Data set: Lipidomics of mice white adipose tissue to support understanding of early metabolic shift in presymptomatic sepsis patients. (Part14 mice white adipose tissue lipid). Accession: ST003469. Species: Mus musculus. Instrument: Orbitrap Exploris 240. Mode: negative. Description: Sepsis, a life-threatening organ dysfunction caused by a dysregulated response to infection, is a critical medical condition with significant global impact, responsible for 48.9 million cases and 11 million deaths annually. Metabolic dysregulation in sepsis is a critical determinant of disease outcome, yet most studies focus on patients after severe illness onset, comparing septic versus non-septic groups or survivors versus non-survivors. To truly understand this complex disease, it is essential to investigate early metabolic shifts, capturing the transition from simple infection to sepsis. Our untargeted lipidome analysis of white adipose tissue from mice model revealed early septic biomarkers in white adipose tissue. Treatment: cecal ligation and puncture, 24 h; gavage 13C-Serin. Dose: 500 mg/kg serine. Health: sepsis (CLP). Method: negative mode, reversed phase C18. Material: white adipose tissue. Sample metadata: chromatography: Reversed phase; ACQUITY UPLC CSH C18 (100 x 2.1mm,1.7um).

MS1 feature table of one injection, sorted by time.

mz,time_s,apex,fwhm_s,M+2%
315.058,45,3.1e5,4,-
456.991,45,2.3e5,2,-
513.940,45,2.3e5,7,-
670.251,45,2.3e5,3,-
398.036,45,2.3e5,6,-
227.494,45,1.8e5,6,-
632.817,45,1.7e5,7,-
418.894,45,1.1e5,20,-
327.034,46,8.0e5,5,-
377.946,46,7.4e5,5,-
405.011,46,6.5e5,5,-
339.056,46,4.5e5,4,-
241.057,46,4.5e5,3,-
329.029,46,4.4e5,5,-
417.961,46,3.9e5,8,-
459.980,46,3.1e5,5,-
502.859,46,3.0e5,25,-
404.150,46,2.7e5,3,-
226.007,46,2.6e5,4,-
369.080,46,2.0e5,5,-
611.036,46,1.8e5,4,-
328.955,47,6.6e5,5,-
399.035,47,5.7e5,6,-
449.951,47,5.6e5,6,-
451.969,47,4.7e5,5,-
434.872,47,3.5e5,27,-
265.148,47,2.9e5,4,-
370.044,47,1.2e5,4,-
396.959,47,7.2e5,6,-
386.930,47,4.8e5,4,-
441.940,47,3.7e5,4,-
400.972,47,3.3e5,6,-
423.015,47,3.0e5,3,-
330.953,47,2.8e5,5,-
329.964,47,2.4e5,6,-
361.929,48,3.2e5,8,-
297.153,48,2.9e5,7,-
388.927,48,2.1e5,3,-
390.943,48,1.7e5,5,-
619.786,49,1.1e5,5,-
818.110,49,7.8e5,3,59
618.016,49,6.7e5,3,-
415.086,49,6.0e5,4,-
285.065,49,5.6e5,3,-
622.052,49,5.0e5,3,-
612.023,49,4.8e5,3,-
469.941,49,4.3e5,3,-
371.066,49,4.2e5,5,-
407.933,49,4.1e5,5,-
283.066,49,3.4e5,3,-
434.010,49,3.2e5,3,-
459.912,49,2.9e5,3,-
444.040,49,2.2e5,3,-
432.936,49,2.2e5,3,-
445.041,49,2.2e5,3,-
471.938,49,1.5e5,3,-
423.953,49,1.1e5,3,-
424.905,49,1.0e5,3,-
413.924,50,6.1e5,3,-
401.992,50,5.7e5,3,-
459.039,50,5.6e5,8,20
391.964,50,5.4e5,3,35
487.993,50,4.9e5,7,19
403.895,50,4.8e5,4,-
451.016,50,4.4e5,3,-
417.046,50,3.8e5,3,-
607.985,50,3.2e5,3,-
232.764,50,3.1e5,47,-
469.022,50,2.8e5,3,-
682.054,50,2.3e5,5,-
367.988,50,1.9e5,3,-
436.008,50,1.2e5,3,-
700.804,50,1.2e5,7,-
423.982,50,1.1e5,3,-
540.115,51,5.4e5,3,-
511.162,51,3.9e5,2,-
461.909,51,2.1e5,3,-
477.964,51,7.2e5,7,45
336.025,51,6.8e5,3,-
327.993,51,6.2e5,3,-
346.054,51,3.1e5,3,-
494.109,51,2.5e5,3,-
338.022,51,2.0e5,3,-
414.995,51,1.3e5,5,-
642.033,53,7.6e5,3,64
311.169,53,5.0e5,8,-
623.109,53,4.1e5,2,-
604.105,53,3.7e5,2,-
299.026,53,3.5e5,5,-
568.129,53,3.2e5,3,-
470.978,53,6.8e5,4,19
313.078,53,6.2e5,3,-
456.005,53,5.3e5,4,-
507.983,53,4.8e5,3,-
497.954,53,4.7e5,4,78
460.950,53,4.6e5,4,64
525.988,53,4.0e5,4,-
678.081,53,3.2e5,3,-
497.034,53,3.0e5,4,-
473.054,53,3.0e5,4,-
401.052,53,2.4e5,3,-
396.001,53,2.3e5,3,-
479.029,53,2.3e5,3,-
445.059,53,1.7e5,3,-
433.043,53,1.6e5,3,-
491.979,53,1.5e5,4,-
403.048,53,1.5e5,3,-
421.226,53,1.5e5,5,-
592.077,53,1.0e5,5,-
515.959,54,2.9e5,5,68
474.994,54,2.1e5,11,-
481.950,54,1.7e5,3,-
472.054,54,1.5e5,4,-
464.962,54,1.1e5,5,-
489.014,55,4.2e5,3,-
507.939,55,2.1e5,4,-
497.910,55,1.6e5,3,-
638.834,55,1.4e5,10,-
535.020,55,1.3e5,6,-
666.059,55,6.4e5,4,45
456.962,55,1.7e5,3,-
321.904,55,1.4e5,38,-
210.012,55,1.3e5,3,-
592.041,55,1.2e5,3,-
501.946,55,1.1e5,7,-
427.921,56,2.8e5,3,-
431.961,56,1.9e5,3,-
441.989,56,1.1e5,3,-
489.829,57,1.2e5,20,-
491.998,57,1.5e5,4,-
473.073,57,1.5e5,5,-
683.074,59,2.0e5,3,-
402.974,59,1.4e5,5,-
326.188,59,1.0e5,7,-
233.155,60,1.0e5,4,-
209.834,60,1.6e5,12,-
551.984,60,1.3e5,9,53
313.078,61,7.3e5,4,14
497.947,61,2.0e5,3,-
359.083,61,1.3e5,3,-
489.050,62,4.4e5,3,24
507.975,62,4.3e5,4,46
518.004,62,2.1e5,3,-
493.923,62,1.5e5,3,-
562.012,62,1.4e5,5,-
533.059,62,1.1e5,9,-
612.330,62,3.0e5,7,-
475.053,62,1.3e5,7,-
588.331,63,5.6e5,6,-
524.968,63,3.6e5,3,-
533.997,63,3.0e5,3,-
435.082,64,7.6e5,3,23
525.966,64,5.8e5,4,-
517.935,64,2.8e5,3,-
425.053,64,2.2e5,3,-
295.228,64,2.0e5,4,-
544.997,64,6.0e5,4,26
203.087,64,5.8e5,4,-
534.969,64,4.3e5,5,61
547.073,64,4.0e5,4,-
509.966,64,3.8e5,4,-
524.278,64,3.7e5,5,-
553.049,64,2.7e5,3,-
754.094,64,2.4e5,3,-
477.067,64,2.2e5,3,-
591.976,64,2.1e5,3,-
538.981,64,2.0e5,4,-
565.998,64,1.8e5,5,-
826.117,64,1.8e5,3,-
201.071,64,1.7e5,3,-
365.884,64,1.6e5,90,-
557.966,64,1.3e5,4,-
624.049,64,1.2e5,3,-
305.917,64,1.1e5,5,-
567.995,64,1.1e5,4,-
497.910,65,8.1e5,5,86
864.090,65,7.1e5,3,93
571.973,65,6.7e5,5,72
582.002,65,5.7e5,4,24
530.024,65,5.6e5,4,-
600.007,65,3.9e5,5,19
589.978,65,3.6e5,5,-
845.165,65,3.3e5,3,-
571.054,65,3.3e5,4,-
846.165,65,3.2e5,3,-
549.936,65,3.1e5,4,40
547.939,65,2.7e5,3,-
475.071,65,2.4e5,3,-
549.010,65,2.3e5,4,-
546.073,65,2.1e5,3,-
203.074,65,2.1e5,3,-
519.078,65,1.8e5,4,-
501.904,65,1.7e5,5,-
540.978,65,1.7e5,3,-
505.943,65,1.6e5,4,-
666.096,65,1.5e5,3,-
550.010,65,1.4e5,3,-
632.318,65,1.3e5,5,-
555.971,65,1.2e5,5,-
500.278,66,7.8e5,3,-
552.273,66,2.7e5,3,-
536.043,66,1.2e5,3,-
576.027,66,1.1e5,4,-
694.287,66,9.9e4,3,-
221.155,66,2.9e5,3,-
614.020,66,1.3e5,4,-
398.072,67,1.1e5,3,-
543.915,67,1.0e5,3,-
476.278,68,5.1e5,7,5
256.955,68,6.2e5,61,-
562.012,68,1.4e5,6,-
533.058,68,1.3e5,11,-
297.244,68,1.0e5,5,-
528.273,69,4.5e5,3,-
609.038,70,2.5e5,3,26
255.822,70,1.3e5,18,-
617.934,70,1.3e5,3,-
205.840,71,4.5e5,20,-
221.842,72,4.5e5,19,-
504.273,72,1.0e5,4,-
207.837,73,4.4e5,19,-
217.866,73,2.9e5,20,-
626.002,74,1.1e5,4,45
257.819,75,1.7e5,18,-
501.940,76,2.2e5,5,-
505.980,76,1.7e5,4,-
371.066,76,1.1e5,5,-
283.031,76,4.1e5,4,-
530.981,76,1.2e5,4,-
252.997,76,1.1e5,31,-
563.033,77,2.2e5,4,-
571.929,77,1.4e5,3,-
573.926,77,1.0e5,4,-
219.845,78,6.6e5,19,-
229.921,78,2.1e5,18,-
261.892,78,1.4e5,18,-
225.897,78,2.0e5,32,-
473.282,78,1.5e5,4,-
231.917,79,1.2e5,28,-
470.085,80,1.6e5,5,-
313.968,80,1.0e5,19,-
215.868,80,3.9e5,19,-
341.049,80,3.2e5,32,-
567.350,80,1.5e5,3,-
472.082,80,1.3e5,5,-
373.045,81,5.6e5,3,-
562.012,81,4.8e5,3,33
587.960,81,4.0e5,3,80
417.135,81,4.0e5,3,-
298.047,81,2.7e5,7,-
436.059,81,2.5e5,3,37
563.069,81,2.5e5,4,34
597.988,81,2.0e5,3,-
544.997,81,2.0e5,6,31
530.023,81,1.7e5,5,-
499.072,81,1.4e5,3,-
463.095,81,1.3e5,3,-
534.968,81,1.1e5,6,-
592.023,81,1.0e5,3,-
591.954,81,9.9e4,3,-
525.986,82,4.7e5,5,9
515.956,82,4.1e5,6,14
426.031,82,3.3e5,3,67
581.997,82,2.4e5,4,-
571.971,82,2.3e5,4,59
579.063,82,2.0e5,3,-
239.949,82,1.7e5,28,-
828.112,82,1.5e5,4,55
303.939,82,1.3e5,18,-
608.318,82,1.3e5,3,-
670.288,82,1.2e5,4,-
555.977,82,1.2e5,3,-
446.088,82,1.1e5,4,-
519.998,82,2.7e5,11,-
299.044,82,1.8e5,7,-
204.974,83,1.9e5,19,-
571.929,84,5.0e5,3,80
592.987,84,3.2e5,3,-
593.985,84,2.1e5,3,-
549.015,84,1.5e5,5,-
575.924,84,1.2e5,3,-
447.064,85,4.5e5,5,17
902.132,85,3.2e5,3,70
299.259,85,3.1e5,3,-
225.008,85,2.8e5,5,-
201.071,85,1.8e5,5,-
962.097,85,1.7e5,3,-
255.770,85,1.4e5,5,-
621.957,86,7.0e5,5,-
203.087,86,6.8e5,5,-
623.954,86,6.7e5,6,49
452.278,86,6.6e5,4,-
608.988,86,6.4e5,5,59
621.092,86,5.3e5,5,29
551.087,86,3.7e5,4,-
975.154,86,3.5e5,3,-
549.090,86,3.3e5,5,-
974.155,86,3.0e5,3,-
499.091,86,2.7e5,3,-
203.074,86,2.6e5,5,-
507.121,86,2.4e5,2,-
572.384,86,2.2e5,4,-
1010.131,86,2.2e5,2,-
498.093,86,1.9e5,3,-
1439.272,86,1.7e5,3,-
698.067,86,1.5e5,3,-
631.985,86,1.5e5,5,-
703.348,86,1.4e5,3,-
690.036,86,1.4e5,5,-
561.041,86,1.4e5,4,-
666.996,86,1.2e5,5,-
630.989,86,1.2e5,5,-
297.243,86,1.1e5,7,-
964.097,86,1.1e5,3,-
604.043,86,5.9e5,5,-
656.021,86,5.7e5,5,48
224.027,86,5.5e5,3,-
583.985,86,5.1e5,6,-
240.059,86,4.9e5,3,-
645.073,86,4.9e5,5,-
627.067,86,3.7e5,5,35
463.095,86,3.6e5,3,-
241.057,86,3.5e5,4,-
497.093,86,3.3e5,4,-
663.997,86,3.2e5,5,48
225.025,86,3.2e5,4,-
593.097,86,2.6e5,5,41
620.092,86,2.5e5,5,-
640.016,86,2.0e5,5,73
641.377,86,1.9e5,4,-
629.988,86,1.7e5,5,-
544.039,86,1.6e5,3,-
750.182,86,1.6e5,3,-
612.999,86,1.5e5,5,-
731.257,86,1.3e5,3,-
650.045,86,1.3e5,3,-
227.494,86,1.2e5,6,-
265.148,86,1.0e5,6,-
787.315,86,9.9e4,6,-
619.016,87,4.8e5,5,41
674.025,87,3.4e5,5,31
623.029,87,2.5e5,5,-
688.039,87,1.5e5,6,-
614.997,87,1.1e5,4,-
622.958,88,2.6e5,6,-
321.904,88,1.2e5,43,-
485.338,89,6.6e5,4,-
478.294,90,8.2e5,5,6
524.299,90,4.4e5,4,-
678.977,90,3.3e5,3,-
346.018,90,1.1e5,63,-
506.288,90,9.9e4,3,-
563.033,92,8.3e5,5,27
591.986,92,7.4e5,3,26
447.064,92,3.4e5,3,26
225.008,92,3.2e5,3,-
493.242,92,2.9e5,33,-
571.929,92,2.3e5,5,80
466.074,92,2.3e5,4,-
417.207,92,1.9e5,3,-
436.132,92,1.7e5,3,-
637.053,92,1.7e5,4,34
430.096,92,1.6e5,3,-
313.968,92,1.2e5,23,-
424.108,92,1.1e5,3,-
452.119,92,2.0e5,3,64
655.976,92,1.6e5,4,60
638.010,93,1.3e5,3,-
653.086,93,1.1e5,3,-
549.070,93,1.0e5,4,-
388.024,93,9.8e4,5,-
627.982,93,2.3e5,3,54
386.027,93,1.1e5,4,-
449.043,93,9.9e4,5,39
493.070,94,1.1e5,4,-
655.061,95,3.0e5,3,30
673.987,95,2.3e5,3,71
663.958,95,1.6e5,4,80
204.974,95,1.4e5,13,-
684.015,95,1.3e5,3,47
228.960,95,9.8e4,31,-
219.845,97,6.8e5,25,-
303.939,97,1.3e5,24,-
436.283,97,5.1e5,5,-
205.840,97,4.3e5,13,-
209.834,97,1.4e5,25,-
207.837,98,4.7e5,13,-
219.175,100,3.5e5,5,-
261.892,100,1.5e5,24,-
700.021,100,1.0e5,4,70
482.128,101,5.1e5,4,-
441.244,101,4.3e5,3,-
501.141,101,3.4e5,4,-
476.139,101,2.9e5,5,-
502.138,101,2.4e5,17,-
503.138,101,1.6e5,5,-
556.150,101,1.6e5,3,36
566.179,101,1.4e5,4,-
513.246,101,1.4e5,5,-
486.168,101,1.4e5,3,-
